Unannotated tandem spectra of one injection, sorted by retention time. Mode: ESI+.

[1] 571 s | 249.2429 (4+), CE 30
Product m/z           I
-----------------------
     84.081           4
    140.144         100
    141.147           7
    161.097          13
    176.120           6
    204.140          11
    254.222           5
    302.280          17
    351.301           7
    358.343          16
    358.845           6
    464.418          26
    465.425           9
    490.437           6
    576.545          16
    577.544           7
    602.550           6
    603.561           8

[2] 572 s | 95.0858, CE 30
Product m/z           I
-----------------------
     55.055          17
     67.055          88
     68.050          16
     84.990          14
     95.086         100

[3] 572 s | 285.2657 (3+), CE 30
Product m/z           I
-----------------------
     95.086           3
     97.065           3
    123.080           3
    140.144         100
    141.147           9
    167.107           4
    249.147           3
    301.767           3
    357.829           7
    358.330           3
    372.321           3
    445.374           9
    463.384           9
    557.493           7
    558.506           4
    575.511          11
    576.518           4
    602.536           3

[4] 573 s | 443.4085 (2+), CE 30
Product m/z           I
-----------------------
     70.682           3
    140.144         100
    141.147           7
    152.057           3
    443.413           5
    463.384           2
    575.509           3
    584.517           5
    602.521          10
    603.519           3
    696.631           7
    697.641           4
    714.655          14
    715.651           5
    746.678           5
    747.683           2
    772.686           2

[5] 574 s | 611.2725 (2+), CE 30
Product m/z           I
-----------------------
     86.097         100
    110.072          16
    143.119          17
    171.113          24
    228.134          50
    241.076           7
    253.095          15
    299.174          10
    313.224          10
    356.103           9
    427.137           9
    505.206          16
    558.182           8
    608.216           7
    629.220           8
    679.250           8
    810.291           6
    881.327           8

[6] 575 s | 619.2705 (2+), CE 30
Product m/z           I
-----------------------
     86.097         100
     87.101           5
    110.072           7
    120.081           5
    143.117          15
    171.113          20
    228.135          33
    253.091           7
    313.225           6
    466.188           4
    505.205          11
    608.214           5
    645.202           4
    679.243           4
    826.293           5
    833.321           9
    897.326           9
   1060.454          10

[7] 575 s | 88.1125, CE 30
Product m/z           I
-----------------------
     56.050           6
     60.082           3
     69.071           4
     70.066         100
     71.069           3
     72.045           3
     72.999          10

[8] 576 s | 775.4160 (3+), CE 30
Product m/z           I
-----------------------
    225.122          98
    242.187          25
    243.134          60
    859.424          87
    860.425          33
    864.439          65
    864.921          54
    865.426          26
    920.969          90
    921.471          82
    921.975          39
    985.015          95
    985.514         100
    986.013          54
   1041.555          56
   1042.063          52
   1042.576          32
   1110.611          23

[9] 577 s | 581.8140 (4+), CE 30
Product m/z           I
-----------------------
    225.122          85
    243.133          59
    247.131          25
    415.209          33
    627.343         100
    627.673          87
    628.019          34
    684.376          24
    762.920          26
    783.909          30
    784.409          32
    788.908          27
    819.464          28
    819.954          31
    839.953          27
    852.963          28
    853.459          36
    904.496          28

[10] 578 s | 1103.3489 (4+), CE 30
Product m/z           I
-----------------------
   1127.656          17
   1219.186          71
   1219.705         100
   1220.184          65
   1220.668          31
   1317.273          32
   1317.768          48
   1318.262          39
   1318.758          22
   1361.762          18
   1362.096          16
   1436.837          19
   1437.305          26
   1437.820          26
   1438.328          16
   1535.395          26
   1535.851          24
   1536.365          15

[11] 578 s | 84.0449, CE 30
Product m/z           I
-----------------------
     53.039           1
     55.055          22
     56.050          20
     71.952           1
     84.045         100

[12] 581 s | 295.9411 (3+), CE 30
Product m/z           I
-----------------------
     70.249           8
    140.144         100
    141.147           7
    201.866           5
    208.882           4
    236.879          18
    250.895          13
    251.897           6
    254.889          13
    268.903          16
    364.838           7
    445.374           6
    463.384           6
    477.402          11
    557.493           5
    575.509           7
    589.524          12
    590.528           5

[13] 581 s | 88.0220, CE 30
Product m/z           I
-----------------------
     56.050           4
     60.082           3
     68.050           3
     69.071           7
     70.066         100
     71.050           2
     72.999          12

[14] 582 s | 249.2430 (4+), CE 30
Product m/z           I
-----------------------
     70.713          15
     83.086           6
     95.086           6
    140.144         100
    141.147          13
    145.967           5
    161.097          20
    204.137          13
    220.905           7
    302.784           5
    358.343          19
    358.845           7
    464.419          26
    465.416          10
    576.545          15
    577.544           9
    603.547          12
    870.988           6

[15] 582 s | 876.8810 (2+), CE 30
Product m/z           I
-----------------------
    129.102          51
    175.108         100
    227.066          53
    231.098          27
    271.142          24
    282.145          26
    289.150          36
    353.112          30
    454.193          97
    468.132          29
    504.161          27
    573.263          28
    601.261          40
    714.345          48
    797.383          31
    944.447          28
   1104.393          32
   1232.576          31

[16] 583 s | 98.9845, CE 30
Product m/z           I
-----------------------
     55.055           1
     70.066           1
     71.050           2
     72.045           1
     72.897           1
     83.086           1
     98.985         100

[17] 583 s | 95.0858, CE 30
Product m/z           I
-----------------------
     53.039          18
     55.055          20
     67.055          64
     95.086         100

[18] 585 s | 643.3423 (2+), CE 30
Product m/z           I
-----------------------
    129.102          17
    130.065           9
    155.082           8
    159.091           8
    169.133         100
    170.137           8
    183.150           5
    197.128          27
    211.145           6
    216.135          17
    268.164           5
    312.155          33
    316.185          10
    397.245           5
    774.401           6
    861.437           7
    970.492           7
   1089.542           9

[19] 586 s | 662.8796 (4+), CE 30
Product m/z           I
-----------------------
    199.109          19
    245.186          27
    366.208          54
    414.736          20
    460.222          28
    470.756          19
    479.259          40
    539.299          21
    552.791          23
    609.812          55
    610.325          22
    659.357          21
    731.414          73
    732.427          33
    759.410         100
    760.428          35
    887.530          26
   1087.634          36

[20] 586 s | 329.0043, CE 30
Product m/z           I
-----------------------
     75.027           2
     98.984         100
    111.081           3
    174.993           8
    176.990           4

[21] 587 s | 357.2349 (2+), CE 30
Product m/z           I
-----------------------
     70.132           5
     73.030           5
     80.055          18
     86.097           5
     87.045           6
     89.060         100
     90.064           4
    102.068          18
    124.081          12
    131.071           3
    133.086          75
    134.090           3
    146.094           7
    155.098           9
    177.113          20
    199.180           7
    221.139           3
    263.018           5

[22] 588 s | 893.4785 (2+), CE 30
Product m/z           I
-----------------------
    185.165          49
    213.159          30
    216.097          27
    270.107          56
    389.184          58
    417.181          37
    502.265          25
    635.305          31
   1123.646         100
   1124.646          66
   1145.611          61
   1146.604          40
   1151.670          67
   1152.671          39
   1363.718          21
   1420.757          34
   1421.772          22
   1539.802          29

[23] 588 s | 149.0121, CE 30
Product m/z           I
-----------------------
     69.994          13
     84.961         100
     90.948          18
    102.971          23
    105.034          35
    105.935          30
    111.024          27

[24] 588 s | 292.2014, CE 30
Product m/z           I
-----------------------
     57.071           2
     58.066           2
    115.075           1
    120.081           1
    125.071           1
    126.055           1
    149.023           1
    208.146           1
    209.129          12
    218.130           5
    234.882           1
    274.191           2
    292.201         100

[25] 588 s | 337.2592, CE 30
Product m/z           I
-----------------------
    292.201         100
    293.203          10

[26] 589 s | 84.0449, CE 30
Product m/z           I
-----------------------
     53.003           1
     55.055          26
     56.050          21
     56.966           1
     67.055           1
     71.952           1
     84.045         100

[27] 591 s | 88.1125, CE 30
Product m/z           I
-----------------------
     56.050           6
     68.050           2
     70.066         100
     72.082           3
     72.999          14

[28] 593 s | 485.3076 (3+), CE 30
Product m/z           I
-----------------------
    129.103          53
    199.181          35
    304.697          14
    313.204          17
    318.912          12
    330.178          19
    340.199          15
    476.277          14
    540.322          17
    556.346          24
    575.352          12
    589.364          92
    590.365          24
    680.150          13
    688.437         100
    689.429          45
    801.520          26
   1099.640          14

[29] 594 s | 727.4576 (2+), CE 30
Product m/z           I
-----------------------
    129.102         100
    199.181          18
    242.187           9
    469.316           8
    556.346           9
    589.359           8
    605.860           8
    614.364          15
    614.870          11
    898.574          65
    899.563          20
    985.615          30
    986.605          14
   1082.583           7
   1099.654          53
   1100.659          29
   1227.707          15
   1228.727           9

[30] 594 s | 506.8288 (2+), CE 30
Product m/z           I
-----------------------
     72.082          12
     77.436           9
     86.097          91
     88.076         100
    136.062          11
    245.186          11
    321.209          11
    370.746          52
    371.240          20
    427.291          42
    427.790          15
    635.687           9
    670.414          11
    683.307           9
    740.483          29
    768.467          35
    769.478          20
    956.032          11

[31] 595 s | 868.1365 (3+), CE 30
Product m/z           I
-----------------------
    186.124          40
    195.076          23
    213.088          29
    230.115         100
    237.135          22
    242.152          40
    243.134          32
    341.147          55
    358.169          81
    455.216          25
    471.260          21
    472.243          90
    769.437          24
    906.486          26
   1005.537          33
   1104.632          63
   1105.647          50
   1575.835          35

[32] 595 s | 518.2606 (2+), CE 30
Product m/z           I
-----------------------
     72.082          18
     84.081          14
     86.097          13
    129.102          85
    130.065          25
    132.081          20
    136.076          42
    159.093         100
    170.061          62
    226.154          85
    244.166          12
    260.196          27
    285.085          24
    357.252          81
    394.125          17
    400.115          25
    535.176          24
    563.179          14

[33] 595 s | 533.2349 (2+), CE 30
Product m/z           I
-----------------------
     86.097          57
     87.056          36
     88.040          21
    111.036          18
    114.055          29
    133.061         100
    136.076          41
    159.093          78
    161.419          17
    216.114          18
    231.061          29
    244.108          34
    248.088          25
    355.065          39
    357.156          20
    358.150          37
    542.233          53
    609.511          19

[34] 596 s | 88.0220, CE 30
Product m/z           I
-----------------------
     56.050           4
     68.050           2
     69.071           6
     70.066         100
     72.999          11

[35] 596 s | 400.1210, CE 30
Product m/z           I
-----------------------
     58.066           7
     71.086           2
    111.044           2
    140.144           4
    169.087           2
    261.022          56
    262.024           6
    305.030           3
    355.065         100
    356.065          12

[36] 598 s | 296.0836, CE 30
Product m/z           I
-----------------------
     58.066           5
     59.050           2
    140.144           3
    237.034           8
    255.046           3
    278.073         100
    279.078           7
    296.086          58

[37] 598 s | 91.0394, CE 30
Product m/z           I
-----------------------
     58.034          10
     59.031          52
     65.039           5
     70.066           6
     72.082         100
     73.046          32
     77.041          21

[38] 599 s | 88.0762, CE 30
Product m/z           I
-----------------------
     56.050           1
     60.082           1
     69.071           1
     70.066          26
     72.999           4
     88.076         100

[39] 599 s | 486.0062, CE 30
Product m/z           I
-----------------------
    244.090          22
    257.095          37
    273.092          30
    302.040          62
    330.035          25
    332.012          26
    334.029          27
    344.016          76
    345.022          48
    360.009          47
    362.025         100
    374.025          89
    376.000          24
    378.020          54
    392.033          39
    426.994          41
    441.980          34
    443.996          78

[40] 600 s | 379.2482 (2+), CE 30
Product m/z           I
-----------------------
     70.396           6
     73.029           7
     80.055          15
     87.045           6
     89.060         100
     90.064           3
    102.068          20
    111.073           2
    124.081          13
    133.086          70
    134.090           4
    146.094           5
    155.099           8
    175.096           2
    177.113          21
    199.125           2
    221.139           3
    231.125           2

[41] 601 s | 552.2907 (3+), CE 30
Product m/z           I
-----------------------
    120.081         100
    121.084           8
    129.103          16
    156.076           6
    209.141           9
    233.164          41
    237.135          22
    251.151          11
    269.162          44
    365.229           7
    571.289           5
    625.385           5
    800.318           8
    899.372           8
    931.423          10
   1027.482           5
   1126.546           5
   1140.588           6

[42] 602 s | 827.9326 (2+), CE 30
Product m/z           I
-----------------------
    120.081          33
    129.103          87
    223.155          12
    233.164          41
    237.134          39
    251.151          21
    269.162         100
    270.165          14
    470.308          12
    488.322          22
    800.316          17
    871.395          13
    899.380          27
    900.378          14
    931.421          19
   1030.488          12
   1167.547          17
   1386.687          15

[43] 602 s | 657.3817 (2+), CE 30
Product m/z           I
-----------------------
    129.102          12
    169.133          88
    183.150           9
    197.128          75
    284.161          10
    302.170          74
    450.763          12
    703.391          17
    704.383          12
    774.467          42
    775.464          16
    802.455          39
    803.461          11
    984.591         100
    985.593          45
   1012.602          64
   1013.615          36
   1250.583          10

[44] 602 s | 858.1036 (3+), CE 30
Product m/z           I
-----------------------
    212.103          33
    216.099          20
    233.165         100
    261.161          50
    276.133          86
    277.121          47
    317.115          18
    484.213          19
    518.817          33
    532.813          18
    804.477          25
   1064.633          18
   1085.562          19
   1159.717          18
   1654.678          17
   1658.835          19
   1918.811          20
   2113.890          21

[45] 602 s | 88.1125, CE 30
Product m/z           I
-----------------------
     56.050           5
     69.071           3
     70.066         100
     71.069           3
     72.082           3
     72.999           9

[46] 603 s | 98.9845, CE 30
Product m/z           I
-----------------------
     55.055           1
     58.066           1
     70.066           1
     71.050           2
     72.088           1
     81.071           1
     83.086           1
     98.985         100

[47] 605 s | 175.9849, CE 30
Product m/z           I
-----------------------
     74.938           2
     84.960           7
     86.007           2
     88.022         100
     89.025           4
     94.066           2
    114.957          19
    115.964          10
    116.973           8
    117.980          15
    130.033          87
    131.036           5
    132.967           7
    143.959           3
    161.971           4

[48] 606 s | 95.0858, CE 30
Product m/z           I
-----------------------
     55.055          17
     67.055          80
     95.086         100

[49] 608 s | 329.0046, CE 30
Product m/z           I
-----------------------
     98.984         100
    174.992           8
    176.989           5

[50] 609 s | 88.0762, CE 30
Product m/z           I
-----------------------
     56.050           1
     60.082           1
     68.050           1
     69.071           1
     70.066          27
     72.999           3
     88.076         100

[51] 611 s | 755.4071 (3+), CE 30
Product m/z           I
-----------------------
    172.070          12
    235.146         100
    236.147          18
    260.160          11
    263.138          17
    285.154          17
    368.192          17
    859.474          10
   1001.557          13
   1002.038          14
   1002.550          13
   1030.582          13
   1133.592          30
   1134.623          10
   1261.688          12
   1503.832          25
   1504.812          25
   1616.906          10

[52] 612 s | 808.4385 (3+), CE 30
Product m/z           I
-----------------------
    183.112          54
    225.123         100
    229.118          70
    243.134          56
    687.716          31
    913.961          44
    958.504          64
    959.490          31
    970.492          39
    971.009          38
   1018.052          28
   1034.550          77
   1035.048          89
   1035.558          39
   1075.088          29
   1075.590          53
   1091.112          28
   1091.591          31

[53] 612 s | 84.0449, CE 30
Product m/z           I
-----------------------
     53.039           1
     55.055          23
     56.050          21
     71.952           1
     84.045         100

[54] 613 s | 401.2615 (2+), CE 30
Product m/z           I
-----------------------
     69.682          10
     73.030           6
     80.055          16
     87.045          10
     88.076           3
     89.060         100
     90.064           4
    102.068          17
    111.074           3
    124.081          10
    131.071           4
    133.086          77
    134.090           4
    146.094           8
    155.099           8
    177.113          23
    199.128           3
    419.935           3

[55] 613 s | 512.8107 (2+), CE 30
Product m/z           I
-----------------------
     84.045           9
     86.097         100
    130.050          11
    148.060          44
    169.133          11
    197.128          13
    261.145          35
    455.271          12
    540.358          17
    551.340           8
    568.363          74
    569.352          12
    719.461           9
    736.490          64
    737.494          23
    764.487          56
    765.490          22
    849.571          19

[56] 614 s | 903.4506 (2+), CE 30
Product m/z           I
-----------------------
    129.103         100
    130.106           6
    171.114           7
    242.152          13
    327.238           6
    337.224          23
    355.236          17
    720.377           6
   1277.603          33
   1278.599          25
   1279.594           9
   1364.628          15
   1365.629          11
   1451.677          53
   1452.675          41
   1453.667          16
   1564.747          14
   1565.727          10

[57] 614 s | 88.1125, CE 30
Product m/z           I
-----------------------
     56.050           5
     60.082           2
     68.050           3
     69.071           3
     70.066         100
     72.082           3
     72.999          10

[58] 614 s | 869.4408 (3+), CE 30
Product m/z           I
-----------------------
    518.280         100
    554.273          64
    562.774          72
    563.280          53
    568.258          43
    619.333          37
    646.369          32
    761.404          48
    947.510          34
    989.491          28
   1016.513          27
   1051.059          34
   1165.620          26
   1183.642          46
   1239.128          28
   1341.684          77
   1342.710          75
   1455.778          27

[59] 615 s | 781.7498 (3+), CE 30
Product m/z           I
-----------------------
    203.139          76
    265.117          50
    293.113          96
    313.152          44
    710.396          56
    710.899          47
    745.922          49
    746.424          40
    859.474          49
    859.952          42
    868.449          87
    868.972          98
    911.007          40
    911.502          32
    925.521          35
   1150.668          37
   1178.676         100
   1179.690          87

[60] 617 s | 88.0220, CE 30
Product m/z           I
-----------------------
     56.050           4
     60.082           2
     68.050           3
     69.071           8
     70.066         100
     72.999          11

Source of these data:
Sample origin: Homo sapiens
Instrument: Agilent 6545 QTOF
Genotype: control (empty vector)
Extract: 80% methanol
Strain: MDA-MB-231
Material: breast cancer cells
Run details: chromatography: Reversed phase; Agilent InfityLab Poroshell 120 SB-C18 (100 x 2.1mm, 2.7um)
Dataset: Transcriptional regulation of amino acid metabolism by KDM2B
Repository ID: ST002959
